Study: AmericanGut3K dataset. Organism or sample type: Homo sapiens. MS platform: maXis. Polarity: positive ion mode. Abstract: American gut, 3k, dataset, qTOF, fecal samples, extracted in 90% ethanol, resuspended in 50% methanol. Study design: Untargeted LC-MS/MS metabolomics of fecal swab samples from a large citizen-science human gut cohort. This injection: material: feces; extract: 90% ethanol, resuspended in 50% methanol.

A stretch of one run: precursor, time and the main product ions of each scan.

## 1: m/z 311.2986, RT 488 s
311.2980 100
270.2809 8
275.1773 6
281.3452 4
283.0316 4

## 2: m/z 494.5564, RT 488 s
98.9851 100
492.5231 67
201.1661 42
368.7180 40
491.4533 38
305.2864 32
124.9958 27
164.1513 23
148.0782 22
311.2943 21
452.9315 20

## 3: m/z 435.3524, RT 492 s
98.9839 100
311.2952 19
433.3022 15
116.9936 12
312.2948 11
267.1705 8
198.9768 6
335.2461 6
281.1038 4
393.3200 4
285.1864 4
311.8246 4
319.1281 4
233.0032 3
255.1576 3
407.3280 3
198.0157 3
267.0916 3
296.2389 3
169.1943 3
433.3451 3
258.1401 3

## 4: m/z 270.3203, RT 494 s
270.3173 100
109.0965 11
225.0739 9
189.1229 7
220.9765 7
144.0738 6

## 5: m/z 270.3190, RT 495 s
270.3155 100
95.0868 4
85.1013 4
111.1177 3

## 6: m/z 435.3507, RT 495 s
98.9832 100
116.9932 21
215.1590 16
433.2947 16
312.3149 13
199.0081 12
283.0774 12
180.1371 11
98.9621 10
405.7642 10
213.0018 10
311.2946 10
421.3547 10
266.1458 9
196.9781 8
199.9813 8
433.3506 8
210.9927 7
177.1358 7
228.9981 7
267.1898 7
433.3840 7

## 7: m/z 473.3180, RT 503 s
361.1920 100
417.2548 76
473.3209 75
305.1277 66
249.0693 59
362.1954 33
306.1347 19
418.2542 18
471.3207 15
417.2095 9
363.2101 8
400.3176 8
123.0144 7
440.7696 7
207.0745 6
155.0237 6
173.0345 6
284.3466 6
305.3369 5
360.9866 5
174.0371 5
305.0820 5

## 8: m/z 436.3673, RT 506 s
98.9841 100
116.9976 13
135.1154 4
197.0067 4
85.1033 4
434.3117 4
267.1732 3
195.9993 3
268.1763 3
179.1114 3
181.9812 3
228.9964 3
97.0999 3
242.1305 3
227.1951 3
269.0856 3
286.1049 3
99.1153 2
205.0847 2
418.3965 2
230.9821 2
420.3910 2

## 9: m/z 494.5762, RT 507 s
492.5109 100
98.9857 81
229.1570 37
489.3879 35
267.1669 34
425.4107 34
111.0971 33
300.2891 33
479.5074 33
107.0841 30
420.6596 30
436.3629 30
463.2910 27
173.0177 26
283.1197 26
301.0389 23
453.3161 22
475.3828 21
492.5483 21
487.7897 20
491.3016 19

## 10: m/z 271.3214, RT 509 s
271.3183 100
95.0850 22
236.2056 11
127.0756 11
155.9387 9
224.2398 9

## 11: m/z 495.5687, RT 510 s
495.5682 100
98.9855 44
493.5422 12
457.3546 11
217.1590 9
270.3225 8
280.7123 7
493.2263 7
435.3582 6
176.1514 6
203.0765 6
485.1884 6
323.0825 5
369.7820 5
475.3422 5
410.9768 5
205.1082 5
241.2383 5
97.1027 5
162.1141 5
233.1792 5
242.2773 5

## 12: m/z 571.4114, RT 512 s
173.1541 100
115.1113 70
81.0302 62
569.3956 54
231.1982 52
214.1514 47
185.1353 44
117.0908 34
232.1968 32
371.2515 25
174.1619 20
571.4192 19
243.1818 19
348.2810 19
568.4498 19
543.3899 18
282.2871 16
175.1320 15
233.1777 14
464.3166 14
505.3479 14
99.0803 14

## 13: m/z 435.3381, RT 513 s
98.9845 100
213.0055 15
433.2974 15
116.9808 6
267.1651 6
373.8164 5
98.9569 4
433.2627 4
188.1497 3
315.1094 3
269.1712 3
79.0521 3
298.0273 3
402.2766 3
99.0689 3
197.0069 3
198.9926 3
213.8745 3
214.0066 3
241.1040 3
87.0447 2
196.9729 2

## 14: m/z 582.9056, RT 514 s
582.9069 100
243.1806 24
173.1528 22
581.3903 13
311.2897 13
214.1549 11
535.6279 11
363.9583 11
558.0185 11
231.1964 10
97.1018 10
580.4803 10
580.4478 10
333.9490 9
481.3068 9
203.1807 9
580.9273 7
95.0882 7
117.0896 7
272.1944 7
285.1166 7
312.3332 7

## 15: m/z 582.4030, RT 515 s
582.4012 100
580.4306 13
579.4351 13
101.0957 13
133.0847 11
312.2906 11
558.0338 11
214.1584 11
135.1193 10
311.2900 10
279.2452 10
173.1438 9
579.8773 8
579.9317 8
579.9669 8
285.8146 8
429.2929 8
97.1040 7
247.2134 7
284.2679 7
580.5894 7
235.1404 7

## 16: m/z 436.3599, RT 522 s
98.9840 100
116.9936 11
212.2589 5
123.1201 4
133.0893 4
434.2875 4
87.0442 4
214.0009 3
194.9964 3
207.0011 3
272.8104 3
204.1861 3
268.0964 3
232.9843 2
395.4139 2
137.0069 2
229.9946 2
248.0011 2
196.9961 2
214.2535 2
220.0638 2
178.9990 2

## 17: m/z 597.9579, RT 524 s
117.0899 100
115.1132 76
214.1575 57
173.1527 35
231.1988 35
174.1552 30
87.0427 26
157.1223 24
233.1745 23
175.1344 22
81.0312 18
429.2819 18
445.3155 18
272.1992 17
387.2653 17
185.1345 17
339.3268 17
249.2044 16
311.3028 16
340.3199 14
395.2747 13
463.3600 12

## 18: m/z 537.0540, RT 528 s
282.2779 100
534.5626 45
283.2770 42
299.3050 27
175.1301 23
280.2656 22
117.0946 21
245.1751 19
225.0407 16
521.4310 15
233.1771 15
264.2062 14
533.5621 14
265.7094 14
535.5530 12
298.2781 12
359.9727 12
268.3221 11
125.0979 11
83.0842 11
310.2176 11
81.0309 10

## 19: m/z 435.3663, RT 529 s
98.9836 100
267.1752 12
116.9952 12
433.2985 11
197.0115 9
198.9903 5
435.3633 4
280.8777 4
228.9956 3
179.9970 3
231.0086 3
180.9735 3
121.1040 3
301.1060 3
318.1369 3
137.0935 3
433.2295 3
164.9884 3
213.0010 3
194.9992 2
285.1834 2
198.0125 2

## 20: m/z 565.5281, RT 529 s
310.3094 100
282.2812 97
309.3328 63
311.3115 50
299.2976 36
312.2949 35
563.3829 34
281.2963 33
298.2686 32
548.5109 29
562.3217 24
286.2134 22
301.2438 22
145.0939 22
157.1168 22
315.2290 21
269.1624 21
327.3426 21
523.2073 20
117.0886 19
315.7344 19
121.0564 19

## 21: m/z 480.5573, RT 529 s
480.5523 100
478.5030 11
264.2564 10
213.1601 10
171.1281 10
96.0487 9
87.0454 6
118.0965 5
145.0880 5
430.0868 5

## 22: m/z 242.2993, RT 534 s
85.1006 100
204.4053 30

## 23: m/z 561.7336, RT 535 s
310.3101 100
282.2788 92
559.3826 26
299.3076 25
309.3245 22
281.2960 14
124.0878 10
117.0922 9
283.2812 8
311.3098 8
327.3330 8
117.0796 6
515.3226 6
303.2210 6
310.2626 6
214.1335 5
232.9182 4
481.6627 4
215.1483 4
81.0310 4
233.1871 4
255.2584 4

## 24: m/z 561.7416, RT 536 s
310.3118 100
282.2791 92
309.3257 16
559.3812 16
327.3358 15
299.3041 13
281.3006 11
283.2828 7
559.5078 5
124.0861 5
311.3124 4
215.1375 4
559.5490 4
281.2396 3
304.2274 3
331.2271 3
279.2361 3
559.4338 3
157.0993 3
273.1881 3
264.0857 3
278.2838 3

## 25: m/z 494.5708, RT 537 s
494.5669 100
98.9849 14
435.3604 7
492.5334 4
407.8079 2
436.3516 2
242.2852 2
284.8228 2
267.1610 2
256.2553 2
162.9111 2
461.0228 1
200.0563 1
435.3065 1
291.2326 1
116.9978 1
175.1531 1
457.3622 1
80.9723 1
157.1192 1
254.2524 1
299.1857 1

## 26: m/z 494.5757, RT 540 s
98.9834 100
435.3618 40
267.1752 34
419.3200 20
419.4322 19
492.5168 19
187.0359 15
317.1929 15
229.0423 14
282.8137 14
453.3339 14
485.8582 14
133.0845 14
270.3164 13
212.2397 11
422.7292 11
116.9957 11
454.3486 11
323.2640 11
386.3755 11
327.1054 10
436.3589 10

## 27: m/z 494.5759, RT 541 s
98.9846 100
435.3656 39
267.1736 31
492.5133 21
116.9953 15
492.5449 15
311.1779 11
208.2116 10
489.0294 10
123.1159 9
336.1375 9
83.0485 9
109.1000 9
149.0586 8
464.5382 8
450.8500 7
155.0114 7
454.3285 7
457.3473 7
492.3057 7
474.2868 6
492.3690 6

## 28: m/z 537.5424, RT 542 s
282.2812 100
534.5547 26
535.5710 23
198.9114 20
180.1738 14
281.2963 13
535.4100 12
299.0634 12
372.1101 12
299.3185 12
242.2485 11
298.2773 11
299.2799 11
230.2442 10
225.0314 10
357.0695 10
119.0829 10
371.0861 10
86.0622 9
280.2644 9
300.2896 9
350.1012 9

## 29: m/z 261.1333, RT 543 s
261.1301 100
200.2005 9
149.0960 8
231.9011 6

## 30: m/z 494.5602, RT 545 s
494.5666 100
98.9848 14
435.3611 5
492.5472 3
492.5064 3
267.1697 3
284.8086 2
342.1719 2
457.3459 2
149.1313 2
446.4170 2
116.9946 2
481.8958 2
283.1729 1
229.2257 1
254.9830 1
418.8077 1
453.3282 1
295.8210 1
490.7394 1
491.9513 1
440.4370 1

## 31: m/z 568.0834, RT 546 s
310.3107 100
282.2800 94
565.5651 74
566.5709 35
283.2831 25
311.3160 21
299.3062 20
327.3350 18
281.2947 16
309.3291 12
328.3434 6
312.3140 4
284.2822 3
97.0999 3
146.1157 3
300.3097 2
117.0836 2
175.1304 2
264.2642 2
283.1383 2
176.1409 2
565.3266 2

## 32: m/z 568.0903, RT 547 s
310.3111 100
282.2781 94
565.5695 73
566.5708 35
309.3266 23
311.3131 19
283.2821 18
299.3071 17
281.2929 16
327.3390 15
328.3385 6
300.3113 6
117.0917 6
233.1682 5
175.1275 5
146.1132 3
312.3092 3
566.4991 3
531.6325 3
98.9313 2
284.2777 2
87.0432 2

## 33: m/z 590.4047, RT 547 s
587.5502 100
590.4059 63
588.5512 37
310.3057 18
309.3229 11
336.7419 11
144.1034 9
295.2453 9
538.9888 9
273.1806 8
359.2649 8
435.3633 8
422.7822 8
138.0567 7
545.3642 7
571.5607 7
513.4634 7
588.0610 7
244.1678 6
519.2766 6
588.4136 6
215.1615 6

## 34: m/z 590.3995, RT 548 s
587.5504 100
588.5544 49
590.3989 28
310.3107 18
175.1341 16
87.0417 11
176.1350 9
327.3449 9
564.4004 8
197.1527 8
313.1934 7
117.0934 7
235.1819 6
311.2809 6
311.3203 6
543.3489 6
255.1517 6
348.3498 6
303.2074 6
556.9575 6
273.1834 6
280.0207 6

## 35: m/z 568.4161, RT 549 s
282.2802 100
310.3121 81
565.5665 72
566.5708 40
311.3141 30
281.2944 21
283.2845 20
327.3384 16
299.3062 14
309.3287 13
117.0894 9
175.1326 7
300.3061 6
312.3224 5
565.5008 5
310.2736 5
328.3355 4
132.1016 4
284.2849 4
291.2224 3
310.2307 3
175.1070 2

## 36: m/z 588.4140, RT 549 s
586.0524 100
248.1679 96
186.1272 89
311.3010 81
558.0175 63
187.1305 56
308.1877 52
495.3429 48
585.9131 46
98.8759 45
216.1546 45
308.3520 44
585.5720 44
206.0784 40
585.3771 40
401.1926 39
586.3942 39
157.1203 38
267.1732 37
275.0849 36
317.1682 36
554.3718 35

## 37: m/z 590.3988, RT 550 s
590.4030 100
587.5519 86
588.5526 51
87.0457 28
587.4109 22
310.3025 18
302.2080 15
588.4742 15
81.0332 15
186.1194 14
117.0907 13
311.3073 12
588.3569 11
175.1308 11
587.0476 10
273.1883 10
307.2220 9
313.2047 9
147.0429 9
465.3685 9
267.1693 8
361.3115 8

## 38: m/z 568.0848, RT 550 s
282.2787 100
310.3126 89
565.5680 68
566.5675 37
327.3355 32
281.2962 25
283.2820 24
311.3136 20
309.3281 17
299.3052 15
328.3347 10
300.3109 9
175.1291 6
117.0900 5
565.5042 5
310.2750 4
233.1751 3
101.0976 3
118.0953 3
549.5282 3
565.3441 3
298.2692 3

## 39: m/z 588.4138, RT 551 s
586.0391 100
117.0915 99
558.0071 85
310.3222 78
186.1196 75
87.0446 59
99.0793 55
243.1647 55
233.1790 49
362.3566 49
526.3475 49
214.1361 44
267.1681 44
157.1106 42
247.8279 41
539.3992 41
585.4353 41
124.0870 40
404.2977 40
101.0714 38
173.1158 38
311.9521 38

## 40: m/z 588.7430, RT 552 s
558.0096 100
246.9216 44
409.2676 42
586.0490 42
244.1743 41
287.1988 39
585.5779 37
215.1550 32
175.1265 30
312.2950 30
457.3763 29
270.9885 27
186.0971 27
248.9073 27
267.1810 27
383.0553 27
208.9202 26
302.2231 26
558.1118 26
79.0556 24
169.0914 24
362.9957 24

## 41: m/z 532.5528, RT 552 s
198.9084 100
530.3420 90
475.3249 62
206.1286 49
214.9283 49
529.2728 49
396.2832 44
189.1439 40
413.2402 39
530.8394 38
101.0731 33
188.1519 32
307.1095 30
477.3129 30
512.5256 30
239.1644 28
275.9782 28
325.3050 28
512.3880 28
499.4624 27
526.0100 27
233.1809 25

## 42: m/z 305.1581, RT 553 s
305.1569 100
149.1094 10
229.1385 10
303.1323 9
184.8921 9
286.2194 7
303.2282 7
89.0591 5
169.0855 5
161.1303 5
231.1010 5
232.1269 5

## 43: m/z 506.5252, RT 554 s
506.5280 100
503.2855 42
504.2874 16
256.2624 15
503.4499 11
282.2746 11
254.2476 10
311.0932 10
340.3494 10
504.5267 9
310.3173 9
377.0361 8
97.1022 8
284.3035 8
361.2817 7
448.2691 7
326.3494 7
248.9868 6
257.2768 6
285.2919 6
373.1481 6
439.9540 6

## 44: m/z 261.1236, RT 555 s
176.0702 100
222.9858 93
146.0614 83
218.1894 80
161.1224 68
231.1024 56
218.9114 54

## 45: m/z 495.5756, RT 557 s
98.9841 100
435.3671 23
116.9967 16
453.3340 14
454.3319 13
492.4917 12
94.0778 11
267.1749 10
436.3622 9
493.2261 9
457.3277 8
271.3190 8
235.1343 8
489.8083 8
221.1625 8
280.8652 8
283.2644 8
319.2239 7
127.1513 7
155.0065 7
493.0765 7
493.5464 7

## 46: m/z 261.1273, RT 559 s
261.1295 100
232.0297 10
244.1295 8
175.0724 7
156.8992 6

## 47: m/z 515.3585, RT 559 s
515.3538 100
513.4160 11
191.1866 10
283.2850 9
280.8773 8
190.8990 8
467.3497 8
89.0576 7
194.1951 7
407.8633 7
454.3375 7
498.5087 7
292.2727 7
513.3343 7
168.9168 6
210.1064 6
469.2926 6
342.3173 5
446.2781 5
347.0678 5
493.3115 5
265.1605 5

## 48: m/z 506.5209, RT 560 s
503.2808 100
504.2820 72
256.2669 72
284.2956 69
190.9035 20
343.0039 20
102.0900 16
457.2650 15
238.2569 15
410.1119 15
273.2513 14
458.2867 14
282.2823 14
504.5147 13
503.3370 12
270.3107 11
412.2792 11
504.4320 11
89.0605 10
365.9860 9
379.1528 9
427.2188 9

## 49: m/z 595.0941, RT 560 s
117.0909 100
186.1235 54
175.1320 43
310.3139 40
233.1777 31
115.0732 27
273.1932 22
204.1611 20
244.1602 18
576.5698 16
215.1404 16
283.2741 15
157.1095 15
200.1228 15
282.2756 15
203.1347 14
287.7544 14
264.2707 13
183.1318 13
117.0568 13
501.4720 12
447.2856 12

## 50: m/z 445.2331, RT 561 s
443.3338 100
443.2981 51
153.0965 28
342.2004 24
400.2390 24
162.1306 22
399.2454 22
325.2288 18
123.0790 18
166.0948 17
443.2502 17
107.9670 16
443.0572 14
179.1496 13
281.0461 12
442.4362 10

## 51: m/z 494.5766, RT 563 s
98.9842 100
435.3592 20
478.5066 14
161.0189 14
453.3268 13
226.2535 12
251.1707 12
254.2858 12
449.2417 10
268.3047 10
291.2786 10
441.2162 10
133.0797 9
283.1719 9
296.3409 9
317.2192 9
210.9519 9
267.1753 9
489.8490 9
377.4292 8
436.4399 8
268.2747 8

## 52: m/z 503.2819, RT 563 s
503.2798 100
254.2542 10
418.9950 10
240.2773 8
501.3510 8
375.7513 8
249.1431 8
256.2607 8
282.3144 8
403.1408 8
493.3383 8
334.1228 7
159.1336 7
282.2810 6
121.1014 6
457.2698 5
255.1598 5
387.2094 5
495.8204 5
478.4935 4

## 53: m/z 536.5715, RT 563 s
536.5739 100
534.5618 54
533.5474 50
282.2777 49
281.3011 15
193.0995 12
518.4027 12
337.8118 11
283.2808 11
299.3142 10
175.1504 10
277.2669 10
519.3029 10
364.3358 9
534.3589 9
281.1911 9
256.2601 9
522.5140 8
268.2759 8
300.2869 8
298.2827 8
314.2924 7

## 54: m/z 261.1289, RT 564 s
261.1317 100
149.1100 8
175.0623 8
244.1780 5

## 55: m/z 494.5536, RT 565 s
98.9841 100
492.5202 36
242.2821 18
190.1563 17
270.3207 15
452.3075 13
435.3540 13
145.0768 12
318.3691 11
237.0916 10
373.2263 10
190.8986 9
435.3199 9
359.2143 9
472.3695 9
172.8584 8
271.3158 8
283.1707 8
319.7985 8
423.8886 8
481.4026 8
289.0973 8

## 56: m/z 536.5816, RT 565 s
536.5747 100
533.5447 34
534.5638 24
282.2793 24
298.2746 13
299.3070 10
284.2885 6
374.2646 6
262.2513 5
296.3019 5
299.0750 5
534.2383 5
483.0600 5
533.3777 5
525.3366 4
270.2880 4
522.5226 4
87.0447 4
216.9178 4
300.3088 4
512.0284 4
268.2904 3

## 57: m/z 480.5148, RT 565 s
480.5202 100
87.0447 14
478.5034 8
420.2789 8
193.1984 6
284.1802 6
145.0865 5
436.9740 5
257.3030 5
361.0502 4
98.9833 4
163.1483 4
283.1675 4
314.0090 4

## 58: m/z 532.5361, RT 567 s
532.5437 100
263.2616 9
282.2767 9
426.8094 7
471.3711 7
337.8102 7
144.1365 7
504.5517 6
149.1358 6
529.4044 6
284.2891 6
528.7581 6
487.8070 5
530.3358 5
199.9214 5
356.9805 5
482.0617 4
271.1698 4
282.3202 4
398.3665 4
491.0426 4
415.2394 4

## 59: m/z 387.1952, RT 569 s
387.1993 100
385.2946 28
385.2530 26
341.1956 9
339.3418 8
385.1836 7
385.3478 7
173.1283 6
308.2013 6
338.3246 6
130.0494 5
115.0352 5
384.2630 5
342.1967 3

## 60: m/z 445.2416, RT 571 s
445.2421 100
443.3319 49
139.0746 11
399.2338 10
184.0653 8
443.2879 8
414.3400 7
443.2011 7
165.0921 6
380.0684 6
185.1524 6
284.1560 5
124.0518 5
423.9908 5
138.0471 5
443.2481 5
183.0592 5
260.1455 4
399.1922 4
107.9654 4

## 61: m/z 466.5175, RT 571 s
421.3540 100
342.7788 48
141.9932 45
283.1830 45
337.1605 43
139.1375 41
151.1482 41
421.2523 41
462.0818 36
372.1866 35
243.2807 33
300.0550 33
463.2968 32
298.3476 30
214.2520 29
271.3279 29
456.9642 29
464.4096 29
238.0128 28
239.1546 28
450.1453 26
452.8181 26

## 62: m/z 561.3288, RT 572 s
561.3300 100
559.3916 95
282.2812 20
559.5284 18
310.3094 15
515.3151 15
516.3180 15
558.5238 10
124.0829 8
288.1682 7
544.5137 7
431.3890 7
116.9952 6
399.2419 6
190.1199 6
309.3344 6
285.0795 6
513.3897 5
462.4470 5
558.3062 5
271.1527 5
312.3059 5

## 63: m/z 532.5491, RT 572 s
532.5468 100
284.2949 7
183.1138 5
184.9317 5
331.2674 4
203.1794 4
499.1916 4
121.1047 4
282.2712 4
350.3639 4
518.2827 4
530.3978 4
296.3260 3
283.2793 3
355.0771 3
529.4097 3
530.8217 3
416.0239 3
280.1692 3
297.1499 3
475.2968 3
203.1062 3
